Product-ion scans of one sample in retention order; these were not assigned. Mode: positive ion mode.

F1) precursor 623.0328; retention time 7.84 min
289.9301	4
331.9418	7
351.9502	8
355.1790	9
393.9619	19
413.9683	11
415.9660	11
455.9820	15
457.9766	5
475.9868	13
477.9850	30
540.0034	80
541.0057	7
558.0143	30
623.0314	100

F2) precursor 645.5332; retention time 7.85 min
95.0520	4
121.0704	5
126.0016	6
133.0719	4
135.0889	4
262.2365	19
263.2403	3
264.2531	76
265.2552	18
280.2486	30
281.2526	10
341.1948	12
342.2032	5
357.1899	5
500.4798	19
501.4836	10
502.4958	95
503.4987	30
504.5040	4
518.4883	24
519.4916	12
520.5058	100
521.5085	33
522.5217	38
523.5233	13
627.5211	4
642.4144	10
643.4317	34

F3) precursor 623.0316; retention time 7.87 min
289.9310	4
331.9423	7
333.9394	4
351.9486	6
393.9619	16
413.9726	10
415.9647	11
455.9814	11
457.9788	4
475.9879	18
477.9833	27
478.9806	4
540.0033	78
541.0045	10
558.0147	26
559.0171	4
621.3915	5
623.0316	100

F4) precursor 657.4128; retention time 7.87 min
174.0769	6
258.1447	5
297.1688	6
311.1516	33
312.1541	7
323.1870	6
325.1641	11
325.2031	5
327.2183	6
339.1819	32
339.2381	6
340.1911	29
341.1986	100
342.2017	19
343.2131	6
355.1771	44
356.1821	14
357.1935	22
371.1730	11
373.1890	16
516.5058	5
534.5161	6
654.3902	8
654.4395	5
654.5665	35
655.4009	39
655.5709	14
657.4142	67

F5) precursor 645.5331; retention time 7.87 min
95.0521	4
121.0712	5
126.0018	6
135.0894	8
256.2480	5
262.2367	15
264.2536	87
265.2573	16
280.2493	38
281.2523	8
325.2042	7
327.2157	4
341.1984	14
355.1806	5
500.4782	27
501.4818	14
502.4944	99
503.4972	34
504.5017	11
518.4905	32
519.4934	8
520.5052	100
521.5073	37
522.5219	52
523.5250	18
627.5145	4
642.4219	14
643.4334	40

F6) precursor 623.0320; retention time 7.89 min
269.9216	4
291.9265	4
331.9426	11
351.9516	5
353.9465	5
393.9635	17
413.9708	10
415.9658	12
455.9814	18
457.9799	5
475.9893	16
477.9854	30
540.0031	91
541.0052	9
558.0156	27
559.0203	4
621.3943	6
623.0321	100

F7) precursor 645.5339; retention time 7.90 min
97.0671	4
109.0695	4
121.0720	4
135.0882	3
262.2383	14
263.2410	4
264.2537	67
265.2566	18
280.2502	34
281.2542	7
325.2046	3
327.2201	4
341.1985	11
355.1760	6
500.4794	25
501.4840	10
502.4952	81
503.4987	34
504.5031	5
518.4897	26
519.4937	8
520.5057	100
521.5098	36
522.5233	41
523.5258	11
627.5216	6
642.4180	15
643.4332	30

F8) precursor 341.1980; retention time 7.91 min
91.0196	5
93.0359	9
105.0376	6
107.0571	7
117.0369	5
131.0587	4
133.0725	11
143.0608	4
145.0772	4
147.0534	4
147.0922	6
149.1055	11
155.0590	4
159.0536	4
159.0905	7
161.1056	5
163.9538	7
177.1393	8
187.1235	5
199.1244	4
200.1314	4
215.1229	4
225.1467	7
267.1929	10
285.2112	4
300.2194	6
339.1817	8
341.1982	100

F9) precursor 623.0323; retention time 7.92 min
289.9282	4
331.9440	6
351.9497	6
393.9647	12
413.9717	8
415.9647	9
455.9827	12
457.9774	4
475.9886	17
477.9854	28
540.0041	73
541.0071	10
558.0131	26
623.0321	100

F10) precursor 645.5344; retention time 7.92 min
121.0731	7
135.0893	6
149.1049	5
256.2457	5
262.2383	17
264.2536	72
265.2575	13
280.2498	44
281.2527	7
327.2184	5
341.1963	15
355.1766	6
357.1911	6
500.4805	28
501.4814	12
502.4963	98
503.4991	40
504.5007	12
518.4912	34
519.4910	7
520.5051	100
521.5083	43
522.5219	44
523.5222	13
627.5247	5
642.4217	14
643.2290	5
643.4333	34

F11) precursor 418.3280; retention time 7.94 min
81.0338	3
85.0660	3
95.0528	13
97.0683	3
99.0465	2
105.0382	3
106.9831	6
109.0698	13
123.0874	8
124.0137	100
125.1018	2
126.0107	5
165.1391	3
179.1597	2
184.0446	3
271.1827	2
343.1795	2
375.2831	3
377.2959	2

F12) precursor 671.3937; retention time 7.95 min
323.1854	2
339.1818	18
340.1873	4
355.1776	100
356.1814	23
357.1883	5
371.1735	2
671.3968	3

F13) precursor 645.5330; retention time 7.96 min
109.0706	4
121.0730	5
126.0019	4
135.0888	5
256.2487	5
262.2371	14
263.2427	5
264.2529	64
265.2560	15
280.2487	29
281.2527	8
325.2004	4
341.2013	11
355.1817	4
500.4787	25
501.4824	9
502.4957	100
503.4984	33
504.4981	6
518.4927	22
519.4937	10
520.5056	90
521.5108	38
522.5218	42
523.5233	17
627.5203	6
642.4253	9
643.4312	36

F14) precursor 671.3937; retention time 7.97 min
339.1825	17
340.1862	4
355.1778	100
356.1816	24
357.1882	4
671.3971	3

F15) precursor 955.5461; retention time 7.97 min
184.0493	1
355.1798	1
517.2763	1
639.4053	1
679.3326	9
680.3346	3
681.3386	1
793.4949	1
955.5460	100

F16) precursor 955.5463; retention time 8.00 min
184.0511	1
517.2778	1
518.4913	1
639.4033	1
640.4187	1
641.4172	1
653.3176	3
654.3240	1
679.3307	7
680.3340	3
705.3458	1
793.4843	1
953.5582	1
955.5466	100

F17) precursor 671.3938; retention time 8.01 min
107.0543	5
147.9867	6
262.2366	15
263.2374	4
309.1707	6
325.2008	15
339.1817	23
340.1898	12
341.1625	4
341.1970	20
343.2192	4
353.1622	5
355.1776	100
356.1831	27
357.1942	25
371.1773	16
372.1800	5
373.1887	6
387.1711	4
528.5091	18
529.5107	8
530.5228	7
546.5217	17
547.2963	5
547.5289	5
548.5359	7
669.4028	11
669.5244	4

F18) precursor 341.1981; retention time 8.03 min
79.0180	3
93.0348	5
105.0376	11
107.0511	5
109.0335	6
119.0551	9
121.0700	3
123.0906	4
133.0737	4
143.0577	5
145.0753	5
147.0906	5
149.0701	7
149.1063	4
157.0768	6
161.0713	4
169.0780	4
171.0950	3
175.1245	4
177.1393	6
182.0887	3
215.1227	5
227.1653	3
284.2827	4
285.2065	8
285.2349	5
339.1806	14
341.1982	100

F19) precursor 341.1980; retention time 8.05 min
79.0174	4
93.0388	3
95.0510	4
107.0554	5
109.0278	3
119.0525	4
121.0686	5
133.0740	3
145.9470	6
149.0705	5
157.0734	4
159.0557	4
159.0943	3
161.0710	8
163.9526	4
172.0961	4
173.1109	5
178.0970	3
185.0749	3
187.1232	3
211.1242	3
229.1369	4
237.1416	3
267.1953	3
285.2061	11
300.2194	7
339.1828	4
341.1979	100

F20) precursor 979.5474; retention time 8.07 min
184.0501	3
340.1889	1
341.2020	1
347.0800	1
356.1832	1
359.2028	1
371.1703	2
405.1255	1
515.2530	1
515.2802	1
544.3622	2
639.4146	1
657.4096	2
658.4090	1
659.4293	2
660.4319	2
677.3186	7
678.3212	3
679.3191	1
705.3469	6
706.3507	2
707.3412	1
818.4935	1
975.6068	1
976.6425	1
977.5914	1
977.6641	1
979.5464	100

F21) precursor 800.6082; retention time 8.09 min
104.0750	16
124.9698	2
132.0737	7
184.0509	89
185.0538	12
797.6292	7
798.6343	2
800.6079	100

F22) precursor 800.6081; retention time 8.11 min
104.0747	20
132.0734	7
184.0507	75
185.0542	8
186.0552	2
797.5248	2
797.6224	7
798.5040	3
798.6333	3
800.6075	100

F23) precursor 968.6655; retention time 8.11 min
104.0748	12
132.0731	6
171.0909	2
314.0884	9
315.0905	3
355.1791	2
357.1901	2
544.3618	79
545.3638	24
546.3693	3
562.3719	24
563.3763	11
564.3739	3
655.3848	2
966.6146	2
966.6537	2
968.6653	100

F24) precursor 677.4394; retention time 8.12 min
299.1466	6
317.1598	33
318.1627	8
325.2020	11
327.2174	7
339.1830	17
340.1870	6
341.1969	21
342.2010	5
343.2122	22
345.1948	5
355.1775	24
356.1819	7
357.1927	22
359.2118	11
361.2268	6
371.1750	18
372.1802	7
373.1868	12
375.2032	5
389.1857	5
562.4635	9
563.4684	6
647.3955	7
657.4124	8
674.4163	16
675.4280	100
677.4373	33

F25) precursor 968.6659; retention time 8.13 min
104.0746	8
132.0751	4
314.0895	10
315.0907	2
355.1762	2
544.3599	72
545.3647	23
546.3677	4
562.3742	28
563.3752	8
564.3804	2
966.6447	2
968.6649	100

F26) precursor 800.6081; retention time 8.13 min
86.0607	2
104.0750	17
124.9719	2
132.0733	7
184.0509	71
185.0543	8
758.5274	3
797.5002	2
797.6291	5
798.5267	2
798.6400	2
800.6074	100

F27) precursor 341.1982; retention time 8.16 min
81.0345	13
91.0208	4
93.0362	11
95.0524	11
107.0558	5
109.0677	6
111.0529	4
119.0526	6
121.0705	8
125.0691	5
131.0587	5
143.0630	11
145.0780	4
147.0902	4
149.0699	16
157.0790	5
159.0576	9
161.0712	7
161.1071	6
171.0962	4
173.1096	6
175.1244	8
177.1033	6
177.1412	4
183.0939	4
225.1436	4
339.1798	7
341.1973	100

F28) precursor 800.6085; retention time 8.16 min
104.0748	20
132.0733	8
178.0829	2
184.0510	73
185.0538	7
472.3600	2
758.5193	1
797.6271	5
798.6258	2
800.6072	100

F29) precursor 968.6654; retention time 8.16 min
104.0748	4
132.0733	4
133.0779	1
314.0874	9
339.1819	1
355.1736	2
357.1957	1
373.1778	1
544.3612	58
545.3663	22
546.3652	5
547.3715	1
562.3730	19
563.3763	7
564.3802	3
657.5835	3
965.5773	2
968.6659	100

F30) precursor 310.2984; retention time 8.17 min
72.0066	40
83.0509	4
95.0521	4
100.0442	4
107.0538	4
114.0601	20
115.0586	4
116.0776	3
121.0711	4
128.0792	19
129.0850	5
135.0888	5
142.0941	6
156.1131	8
163.1200	4
170.1309	4
184.1475	8
185.0693	4
198.1646	4
212.1849	4
226.1980	5
256.2469	11
268.2437	5
268.2849	5
310.2973	100

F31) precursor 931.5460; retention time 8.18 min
121.0726	1
184.0510	1
259.1906	1
300.2747	1
368.0466	1
371.1742	1
433.3266	1
566.5516	3
567.5510	3
617.3757	1
655.3315	4
656.3411	1
657.3420	1
679.3321	6
680.3383	2
681.3395	1
769.4926	2
770.4966	1
928.5209	1
928.6782	1
929.5847	1
929.7192	1
931.5458	100

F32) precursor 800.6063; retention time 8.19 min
104.0748	19
119.0564	1
132.0733	9
135.0901	2
161.1069	3
178.0826	2
184.0507	67
185.0543	7
186.0551	2
285.2074	1
333.2314	8
334.2364	3
359.2468	2
472.3604	1
797.5120	2
797.6213	4
798.5236	2
798.6311	2
800.6086	100

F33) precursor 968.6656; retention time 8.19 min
104.0748	3
132.0726	4
314.0879	9
544.3614	65
545.3652	25
546.3698	3
562.3735	21
563.3768	8
564.3724	2
657.5867	1
765.4530	2
966.6514	2
968.6656	100

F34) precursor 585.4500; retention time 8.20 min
93.0359	53
95.0517	65
109.0697	36
119.0578	41
121.0713	69
133.0724	64
135.0881	77
143.0557	38
145.0748	49
147.0889	47
157.0766	48
159.0902	50
161.1075	61
171.0924	100
173.1076	51
175.1257	59
199.1279	53
211.1264	35
213.1442	45
241.1760	63
259.1915	64
260.1960	40
297.1955	41
309.2303	62
333.2303	56
582.4221	59
582.4703	49
585.4582	76

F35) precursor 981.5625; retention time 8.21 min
333.2316	1
347.0846	1
517.2739	1
679.3329	8
680.3356	3
681.3441	1
705.3482	3
706.3477	1
819.5079	1
820.5126	1
981.5617	100

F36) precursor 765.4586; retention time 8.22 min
124.9709	2
184.0509	100
185.0546	6
321.3015	2
428.3647	5
429.3736	2
489.2405	9
490.2482	3
517.2791	6
518.2796	2
762.5949	3
763.5026	3
765.4574	59

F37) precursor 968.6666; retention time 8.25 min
104.0755	5
132.0744	3
184.0506	2
314.0875	9
321.3021	1
544.3601	63
545.3640	22
546.3639	4
562.3745	21
563.3763	9
564.3831	3
965.5878	2
968.6648	100

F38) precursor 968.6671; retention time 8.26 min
104.0746	8
132.0740	6
184.0516	2
314.0890	8
315.0938	2
355.1769	2
357.1971	2
544.3620	71
545.3655	26
546.3709	5
562.3720	23
563.3776	10
564.3777	1
625.3972	2
968.6662	100

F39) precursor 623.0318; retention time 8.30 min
289.9296	4
290.9129	4
309.2078	6
329.9461	4
331.9425	9
338.1718	5
351.9508	7
355.1780	12
356.1831	4
393.9623	17
413.9698	11
415.9647	10
455.9826	15
457.9781	4
475.9902	18
477.9861	28
540.0032	78
541.0072	10
558.0151	28
623.0311	100

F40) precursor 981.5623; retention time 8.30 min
149.0701	1
184.0508	1
205.1008	1
215.0563	1
307.2118	1
343.2110	1
347.0829	1
355.1718	1
357.1945	1
375.1949	1
500.4781	1
518.4816	1
544.3585	1
653.3134	5
654.3192	2
655.4205	1
659.4276	1
679.3241	1
731.3661	5
732.3683	2
768.6064	1
819.5005	1
977.6434	1
978.6044	1
978.6407	1
979.6236	1
979.6703	1
981.5610	100

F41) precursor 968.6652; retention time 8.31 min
104.0748	6
128.1174	2
132.0735	4
314.0888	7
341.2029	2
355.1737	3
544.3621	62
545.3658	27
546.3674	4
562.3734	23
563.3688	5
623.3900	2
642.3402	1
655.4174	4
965.5831	2
965.6624	1
966.6656	1
968.6658	100

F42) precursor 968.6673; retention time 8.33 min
104.0752	10
132.0733	3
314.0864	12
315.0909	2
544.2886	1
544.3615	69
545.3651	20
546.3708	5
562.3734	19
563.3752	8
637.4023	3
655.4233	2
907.5584	3
908.5535	2
966.6380	1
968.6674	100

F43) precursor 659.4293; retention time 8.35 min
161.0691	1
278.2716	2
311.1506	1
325.1652	1
325.2030	2
327.2171	1
339.1826	5
340.1869	1
341.1982	16
342.2030	4
343.1765	1
343.2154	4
355.1770	10
356.1815	3
357.1920	10
358.1966	2
359.2070	3
371.1742	4
372.1774	1
373.1897	4
375.2079	1
516.5129	2
534.5173	1
638.4131	3
656.4202	7
656.5696	3
657.4224	15
659.4293	100

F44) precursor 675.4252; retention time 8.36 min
176.0940	15
191.0823	22
262.2375	12
264.2541	15
299.1490	15
301.1627	15
317.1587	20
325.2007	26
327.2180	29
328.2260	14
339.1817	34
340.1881	12
341.1983	40
343.2136	97
344.2183	23
345.1913	18
355.1774	61
356.1821	28
357.1915	44
360.2200	21
371.1716	31
373.1903	54
507.2655	15
529.5148	17
547.5305	17
548.5378	26
673.4196	52
675.4248	100

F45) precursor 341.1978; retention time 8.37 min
81.0338	8
91.0185	4
93.0349	5
95.0530	6
105.0377	9
107.0528	7
109.0700	11
131.0582	7
133.0750	5
135.0508	5
145.0763	9
155.0587	5
156.0687	5
157.0753	4
159.0922	11
161.0685	6
163.0853	5
169.0834	5
173.0733	5
175.0876	7
177.1402	6
187.1240	6
195.0923	4
211.0495	4
267.1982	5
285.2093	7
339.1805	5
341.1972	100

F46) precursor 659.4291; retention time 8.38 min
131.0569	4
325.2025	5
327.2203	6
339.1820	17
340.1905	5
341.1981	61
342.2018	18
343.1793	6
343.2084	14
344.2166	6
345.2298	4
355.1775	32
356.1818	12
357.1929	18
358.1956	5
359.2074	5
371.1750	14
372.1780	4
373.1902	10
389.1862	4
516.5125	6
534.5181	6
638.4118	6
639.4206	7
656.4199	17
656.5735	10
657.4172	41
659.4302	100

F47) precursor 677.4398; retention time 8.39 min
285.1347	8
301.1646	12
317.1626	9
325.2027	43
326.2028	19
327.2178	18
339.1806	11
341.2011	28
342.1985	9
343.2140	41
344.2182	21
355.1778	86
356.1815	26
357.1937	35
359.2102	15
371.1735	28
372.1787	9
373.1909	60
374.1931	10
375.2002	12
375.2399	10
507.2680	33
657.4141	11
659.4276	9
674.4166	11
675.4242	100
675.5276	9
677.4375	75

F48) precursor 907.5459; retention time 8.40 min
104.0734	2
132.0751	1
184.0516	3
185.1066	1
207.9809	2
275.1495	1
313.2646	1
341.1958	2
355.1765	1
357.1885	1
389.1870	1
390.0203	2
441.2347	1
631.3409	1
655.3300	8
656.3294	3
657.3467	1
698.4299	1
738.4636	3
739.4597	1
741.4594	1
745.5043	1
851.5543	2
852.5683	1
887.5737	1
904.5999	3
905.5791	1
907.5441	100

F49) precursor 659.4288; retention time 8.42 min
159.0533	5
278.2717	8
299.1499	5
325.2013	5
327.1457	5
327.1825	6
327.2169	6
339.1823	18
340.1881	6
341.1980	77
342.2043	25
343.2144	14
353.1571	5
355.1791	57
356.1812	15
357.1939	25
359.2056	14
371.1730	28
372.1767	10
373.1861	14
389.1918	7
534.5250	6
638.4083	10
639.4086	5
656.4139	19
656.5604	12
657.4166	100
659.4291	92

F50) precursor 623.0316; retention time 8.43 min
269.9219	4
289.9298	4
291.9259	4
329.9449	4
331.9431	7
351.9505	6
393.9633	17
413.9702	10
415.9653	10
455.9818	15
457.9775	5
475.9889	14
477.9853	31
540.0037	77
541.0083	9
558.0153	25
623.0319	100

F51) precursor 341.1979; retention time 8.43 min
93.0331	5
105.0389	10
107.0516	8
109.0686	6
119.0565	15
121.0725	5
133.0722	8
145.0760	11
149.0727	6
159.0591	5
162.0773	5
169.0769	5
173.1110	5
175.1210	9
182.0822	4
185.1059	5
187.1266	7
196.1183	4
205.9889	5
217.1438	5
225.1451	7
283.1941	4
284.1997	6
285.2060	8
302.2505	7
325.1998	4
341.1973	100

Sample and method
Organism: Sarcophyton glaucum
Mass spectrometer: maXis
Preparation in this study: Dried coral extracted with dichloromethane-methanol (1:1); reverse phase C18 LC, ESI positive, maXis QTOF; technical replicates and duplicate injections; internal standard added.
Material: soft coral crude extract
Strain: S. glaucum clade D
Method: C18 reverse phase, ESI positive, maXis
Latitude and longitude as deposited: 7.21 N, 134.38 E
Extract: dichloromethane-methanol (1:1)
Setting: Neco Channel
Data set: Sarcophyton coral samples from Palau
Repository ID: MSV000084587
